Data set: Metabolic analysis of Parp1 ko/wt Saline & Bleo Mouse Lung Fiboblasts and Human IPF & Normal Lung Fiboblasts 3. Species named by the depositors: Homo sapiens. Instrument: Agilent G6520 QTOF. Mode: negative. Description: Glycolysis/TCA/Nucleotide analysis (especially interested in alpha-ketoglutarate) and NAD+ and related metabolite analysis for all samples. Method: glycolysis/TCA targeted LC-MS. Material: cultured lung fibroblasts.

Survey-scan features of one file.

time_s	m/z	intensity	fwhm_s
1798	192.956	7.6e2	16
1799	710.466	1.0e3	16
1800	116.969	1.4e3	73
1802	293.175	1.4e3	9
1802	725.994	1.1e3	168
1802	177.042	8.9e2	5
1804	286.911	9.4e2	35
1805	121.033	1.2e3	37
1808	176.895	1.3e3	28
1808	195.032	9.6e2	34
1810	417.070	8.4e2	17
1811	223.022	7.8e2	5
1811	593.976	7.6e2	12
1813	723.978	1.1e3	166
1814	299.004	8.4e2	11
1815	174.989	9.0e2	9
1816	235.180	1.4e3	70
1816	129.091	1.1e3	83
1816	736.483	9.7e2	128
1817	177.040	8.5e2	35
1818	684.600	1.4e3	57
1820	780.024	1.9e3	5
1820	867.000	1.3e3	8
1820	994.025	1.1e3	18
1820	176.987	1.0e3	58
1820	710.968	8.1e2	88
1820	228.199	7.8e2	9
1820	171.137	3.3e3	8
1820	262.062	2.9e3	5
1820	303.231	2.9e3	4
1820	593.977	2.9e3	4
1820	976.002	2.7e3	3
1820	469.944	2.5e3	5
1820	1148.202	2.2e3	3
1820	1092.140	2.2e3	3
1820	882.994	2.1e3	5
1820	1090.032	2.0e3	6
1820	116.971	2.0e3	9
1820	924.044	2.0e3	5
1820	952.022	1.9e3	5
